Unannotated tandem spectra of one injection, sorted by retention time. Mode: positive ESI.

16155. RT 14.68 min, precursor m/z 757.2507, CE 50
654.3527 999

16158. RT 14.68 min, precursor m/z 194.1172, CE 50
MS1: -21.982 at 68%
58.0652 391
107.0495 236
135.0439 999
194.1178 620

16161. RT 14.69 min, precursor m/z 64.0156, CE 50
42.1415 794
47.8330 796
54.4135 931
54.8960 999
55.0079 889

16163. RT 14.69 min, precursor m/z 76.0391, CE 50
51.4881 717
54.3513 675
54.7927 669
66.2643 613
69.9819 624
76.0392 999

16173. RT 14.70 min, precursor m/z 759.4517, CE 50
608.5358 999

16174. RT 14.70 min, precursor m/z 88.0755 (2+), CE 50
43.0178 290
48.3692 90
53.9820 91
59.5071 87
70.0651 565
88.0756 999

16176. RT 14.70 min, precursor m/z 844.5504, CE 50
524.2682 999
759.6743 908

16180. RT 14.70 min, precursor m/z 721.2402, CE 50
456.2156 845
523.2917 879
535.6363 869
567.3022 867
576.7455 975
589.8354 999
604.9183 882
619.9578 856
630.7504 876
696.7444 959

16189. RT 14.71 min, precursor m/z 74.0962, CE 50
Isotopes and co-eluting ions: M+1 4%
46.0651 106
74.0964 999

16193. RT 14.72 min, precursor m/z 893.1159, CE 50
539.7516 736
609.3295 999
828.4475 846
888.1077 846

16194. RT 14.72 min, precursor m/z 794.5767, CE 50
84.0811 907
86.0968 754
91.0542 626
110.0715 999
200.8280 705

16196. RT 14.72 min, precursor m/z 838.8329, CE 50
110.0713 999
117.9111 307
120.0810 412
136.0757 468
138.8166 404
687.6287 361

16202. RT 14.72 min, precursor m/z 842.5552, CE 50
751.9126 825
767.4534 999

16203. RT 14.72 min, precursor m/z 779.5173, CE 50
923.8716 716
4327.1611 999

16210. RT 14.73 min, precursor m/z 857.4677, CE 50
437.3310 774
790.9802 999

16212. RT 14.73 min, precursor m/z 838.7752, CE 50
104.4179 415
106.1808 358
110.0715 999
154.6086 343
176.1196 350
367.8978 347

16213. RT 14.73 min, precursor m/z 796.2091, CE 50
84.0807 657
86.0965 349
110.0712 999
120.0810 313
129.1031 257

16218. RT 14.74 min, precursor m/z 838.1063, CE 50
98.9598 406
110.0712 999
129.1032 396
130.8965 396
243.1612 379
337.9364 370
521.8579 377
695.7445 422

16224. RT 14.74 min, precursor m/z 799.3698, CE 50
767.4504 909
799.3730 999

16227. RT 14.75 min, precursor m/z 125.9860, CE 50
84.9594 499
94.4433 205
108.0443 999

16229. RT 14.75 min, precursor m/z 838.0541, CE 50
110.0712 999
147.7696 866

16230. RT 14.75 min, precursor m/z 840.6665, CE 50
553.3065 460
590.0007 377
654.3541 606
767.4387 999
820.4661 450

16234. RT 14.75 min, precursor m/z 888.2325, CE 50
110.0716 999
120.0810 331
129.1022 449
196.7870 294
415.1741 360

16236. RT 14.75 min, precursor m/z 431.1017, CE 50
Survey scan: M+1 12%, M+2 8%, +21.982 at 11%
84.0444 697
126.0343 546
130.0499 852
177.0332 999
180.1397 277
185.0390 309
205.0582 326
231.0430 747
237.0272 375
302.0587 400

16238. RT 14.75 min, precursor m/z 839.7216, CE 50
110.0716 999
112.0439 299
120.0804 404
129.1027 665
170.8256 291
365.2766 339
380.7567 342
392.4268 296
414.3253 294
649.2258 303

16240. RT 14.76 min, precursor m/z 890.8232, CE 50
467.1873 346
553.3096 453
637.3274 254
654.3582 943
655.3588 307
767.4387 999
768.4443 437
772.4230 579
773.4197 266
866.5121 433

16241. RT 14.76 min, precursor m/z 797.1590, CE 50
538.2291 319
553.3165 472
554.2906 311
637.3324 576
654.3620 930
660.3709 310
750.4342 393
767.4513 999
768.4446 459
794.1040 380

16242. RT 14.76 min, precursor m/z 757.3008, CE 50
561.3303 999

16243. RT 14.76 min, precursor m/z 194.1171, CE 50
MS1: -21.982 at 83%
54.1308 119
66.4804 105
107.0498 168
135.0443 999
155.2728 103
171.2839 108
194.1172 489

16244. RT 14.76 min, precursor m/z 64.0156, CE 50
52.0387 999
60.7506 798

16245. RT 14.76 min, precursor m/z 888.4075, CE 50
110.0714 999
283.3032 325
610.1818 316
725.7969 374

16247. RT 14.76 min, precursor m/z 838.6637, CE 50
110.0712 999
120.0809 357
198.8609 258
694.4830 310

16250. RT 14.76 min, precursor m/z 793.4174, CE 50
110.0724 985
120.5639 999
131.5919 971
204.4566 804
231.6272 936
791.0468 958

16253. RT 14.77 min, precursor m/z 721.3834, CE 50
803.7806 801
951.9265 926
1335.2592 945
1556.7463 999
3700.2712 933

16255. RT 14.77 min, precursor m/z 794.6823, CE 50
94.1193 999
110.0711 939
172.8300 806

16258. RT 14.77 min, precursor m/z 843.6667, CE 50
654.3594 999
783.7117 853

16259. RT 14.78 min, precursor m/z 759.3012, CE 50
674.9469 999
709.2215 971

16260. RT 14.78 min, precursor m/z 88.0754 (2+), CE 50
41.2710 94
43.0179 279
63.7550 84
64.8278 95
70.0652 599
77.9908 93
88.0757 999
98.1013 87

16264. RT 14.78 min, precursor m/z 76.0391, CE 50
40.8049 662
47.5456 659
52.2272 676
57.9923 592
76.0393 999

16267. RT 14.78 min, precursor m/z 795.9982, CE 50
84.0805 583
86.0964 300
86.9893 273
110.0715 999
120.0807 272
180.8454 286
193.8230 257
429.2761 258
649.0890 299

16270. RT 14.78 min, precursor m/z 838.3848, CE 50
110.0713 999
123.8775 583
138.9818 651
171.8755 694
260.8705 704
331.3638 749
584.6838 718
669.6419 879

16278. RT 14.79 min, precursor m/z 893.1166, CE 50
767.4470 999

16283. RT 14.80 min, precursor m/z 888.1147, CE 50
2234.9094 838
3898.0386 999

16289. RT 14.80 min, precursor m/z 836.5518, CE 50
110.0718 999
312.1938 314
386.9795 339
404.8852 354

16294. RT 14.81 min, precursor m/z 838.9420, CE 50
110.0712 999
120.0805 588
224.1131 305
322.3474 335
431.7410 386

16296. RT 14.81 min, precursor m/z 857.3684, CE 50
679.7726 999

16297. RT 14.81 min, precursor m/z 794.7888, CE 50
102.1607 844
228.4211 999

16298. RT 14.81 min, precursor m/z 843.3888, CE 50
658.9305 799
767.4320 999

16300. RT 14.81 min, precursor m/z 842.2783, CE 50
647.8478 881
656.8790 999
771.1136 877

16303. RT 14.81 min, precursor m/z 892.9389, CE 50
408.6024 912
460.9619 846
484.6788 883
655.3535 999

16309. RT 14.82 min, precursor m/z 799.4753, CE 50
584.0417 794
774.9324 935
790.0880 901
794.3208 999

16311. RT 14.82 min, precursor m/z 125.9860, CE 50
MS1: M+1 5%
80.0494 423
84.9595 579
108.0447 999

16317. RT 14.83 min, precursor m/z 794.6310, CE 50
84.0807 560
84.9653 568
110.0715 999
149.1700 493

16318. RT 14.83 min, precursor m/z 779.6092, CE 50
887.4739 999
1040.0028 975

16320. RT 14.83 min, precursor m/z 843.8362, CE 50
575.6116 567
654.3597 824
749.4492 635
837.0578 999

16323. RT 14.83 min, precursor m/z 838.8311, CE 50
104.9687 465
110.0718 999
120.0806 511
172.1974 417
348.7162 435
527.0938 500
615.2192 474
781.9385 470

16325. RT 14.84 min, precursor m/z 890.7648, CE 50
553.3101 602
637.3292 309
654.3577 999
655.3612 419
656.3641 295
728.3918 338
749.4467 289
767.4407 928
768.4542 332
866.5063 509

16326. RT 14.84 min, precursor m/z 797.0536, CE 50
467.1880 339
514.2805 274
553.3143 499
654.3599 999
655.3531 421
656.3638 346
671.3610 339
693.3806 383
749.4412 514
767.4477 847

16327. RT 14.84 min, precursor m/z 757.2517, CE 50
654.3616 999
755.4617 739

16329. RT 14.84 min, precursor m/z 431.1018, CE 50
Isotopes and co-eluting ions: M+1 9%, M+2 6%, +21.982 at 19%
84.0444 747
85.0396 483
87.0869 505
102.0158 519
126.0348 857
130.0494 697
145.0609 551
167.0894 518
177.0338 999
425.7964 489

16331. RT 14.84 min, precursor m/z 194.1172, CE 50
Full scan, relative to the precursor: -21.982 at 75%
58.0652 439
107.0490 301
135.0440 999
194.1174 801

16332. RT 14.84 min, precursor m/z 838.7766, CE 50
95.0922 281
110.0714 999
120.0810 677
124.8883 283
129.1031 455
270.8877 294

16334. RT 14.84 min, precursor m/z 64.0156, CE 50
42.2163 965
45.3087 973
49.7759 999
51.9800 890
55.1188 843

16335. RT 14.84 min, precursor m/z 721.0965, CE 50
539.2363 999

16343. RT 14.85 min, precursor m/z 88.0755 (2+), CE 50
43.0179 168
46.1720 87
58.4323 81
70.0651 582
77.0693 86
88.0758 999
124.2570 80

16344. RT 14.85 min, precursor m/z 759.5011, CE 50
726.8252 999

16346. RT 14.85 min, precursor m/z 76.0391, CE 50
42.3598 562
43.3580 716
55.1891 517
64.8725 523
76.0396 999

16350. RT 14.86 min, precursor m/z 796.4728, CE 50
524.2515 536
654.3541 999

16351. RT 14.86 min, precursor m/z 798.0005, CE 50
974.2936 980
1184.4827 939
3882.0732 999

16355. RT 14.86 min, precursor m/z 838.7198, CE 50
110.0716 999
120.0809 392
136.0755 387
287.7148 309
566.7766 434
646.1429 329

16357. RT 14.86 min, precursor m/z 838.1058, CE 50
110.0714 999
129.1015 979
207.1509 642
251.7800 560
283.3313 526

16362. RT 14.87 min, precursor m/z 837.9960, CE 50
110.0714 999
124.8442 706
128.9128 619
129.1027 667
377.4191 684
492.4439 635

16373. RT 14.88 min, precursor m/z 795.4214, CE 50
401.2495 746
416.8621 922
438.6479 883
457.2053 869
457.2855 722
463.8806 999
496.2649 963
562.9728 984
717.7127 953

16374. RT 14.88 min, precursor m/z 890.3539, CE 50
553.3124 654
654.3613 999
749.4358 467
767.4417 918
768.4458 517
772.4161 426
820.4780 469
845.4655 318
866.5128 357
867.5031 332

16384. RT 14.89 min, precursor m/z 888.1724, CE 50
110.0715 999
120.0811 423
487.7190 279
626.5350 377
775.0401 346

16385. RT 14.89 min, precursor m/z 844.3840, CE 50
470.2811 999

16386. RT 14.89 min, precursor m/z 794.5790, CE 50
110.0712 999
211.8699 546
262.8813 537
309.2695 549
393.4789 672
412.0265 588

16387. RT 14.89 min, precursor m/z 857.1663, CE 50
857.6649 999
913.7017 684

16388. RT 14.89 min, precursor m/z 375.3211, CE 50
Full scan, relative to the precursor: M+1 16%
82.6282 703
86.6798 732
104.2748 895
120.4008 654
123.3943 683
228.4306 999
252.2170 739

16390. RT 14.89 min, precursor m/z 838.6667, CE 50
110.0715 999
120.0807 800
122.0541 265
216.0953 315

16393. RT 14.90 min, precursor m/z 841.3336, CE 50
467.1894 368
553.3116 417
637.3300 387
654.3596 866
655.3597 326
693.3766 280
767.4391 999
768.4468 350
772.4271 350
772.9252 352

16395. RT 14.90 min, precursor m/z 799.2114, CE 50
654.3589 999
656.3660 788
724.9738 789
767.4501 769

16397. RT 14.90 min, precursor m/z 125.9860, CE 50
84.9597 514
92.9917 202
108.0447 999

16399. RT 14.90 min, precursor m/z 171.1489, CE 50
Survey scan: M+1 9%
46.0652 999
51.9315 275
72.0445 920
83.0854 280
89.0712 676
171.1508 538

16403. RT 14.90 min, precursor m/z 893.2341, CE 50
654.3605 999
767.4548 796
829.4320 672
845.0146 615
885.8370 726

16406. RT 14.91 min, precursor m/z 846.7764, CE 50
2717.6040 965
5425.2637 999

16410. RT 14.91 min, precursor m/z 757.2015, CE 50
466.2785 813
467.1868 648
538.2273 876
654.3629 999

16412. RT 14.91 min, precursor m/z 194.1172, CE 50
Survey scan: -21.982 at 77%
54.0485 127
58.0653 346
107.0494 257
135.0440 999
194.1178 559

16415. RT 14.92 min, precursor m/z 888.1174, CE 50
110.0717 999
120.0813 291
129.1029 457
201.8812 283
546.7385 282
571.2632 272
596.8392 287

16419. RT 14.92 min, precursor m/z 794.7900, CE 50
85.9958 589
107.3395 734
181.4240 707
228.4269 999
296.6675 835
340.6001 679

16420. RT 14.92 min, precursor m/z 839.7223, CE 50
110.0712 999
120.0814 344
129.1025 510
374.8024 257
497.1082 258
562.0490 303
580.9415 281

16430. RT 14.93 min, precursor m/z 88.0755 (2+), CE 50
43.0178 219
50.7467 92
70.0651 462
88.0758 999
122.9772 78

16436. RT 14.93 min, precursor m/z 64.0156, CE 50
49.8375 999
61.4620 991
62.1863 932

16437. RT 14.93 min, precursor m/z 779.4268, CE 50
415.1802 999
726.4194 949

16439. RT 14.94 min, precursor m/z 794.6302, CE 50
92.0254 901
189.9208 902
211.2576 873
268.0008 999

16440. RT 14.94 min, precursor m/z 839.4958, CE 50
90.6569 225
110.0711 999
116.4584 230
120.0812 539
228.4211 422
596.4855 242

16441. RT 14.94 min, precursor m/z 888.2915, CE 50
110.0715 999
120.0809 293
129.1025 461
635.2052 308
665.8232 276
779.6756 335

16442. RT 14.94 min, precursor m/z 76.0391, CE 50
42.8827 505
54.2042 713
76.0393 999

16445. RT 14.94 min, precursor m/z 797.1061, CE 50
411.2182 302
466.2729 341
467.1917 324
524.2573 377
553.3111 759
654.3616 999
696.0822 297
750.4275 375
767.4436 988

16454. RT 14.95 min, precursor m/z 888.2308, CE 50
106.7420 201
110.0714 999
120.0816 413
458.6795 229

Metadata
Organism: Homo sapiens (uninfected)
Instrument: Thermo Orbitrap Exploris 240
Health: uninfected
Dose: 41 µM
Material: red blood cells
Time: 12 h
Sample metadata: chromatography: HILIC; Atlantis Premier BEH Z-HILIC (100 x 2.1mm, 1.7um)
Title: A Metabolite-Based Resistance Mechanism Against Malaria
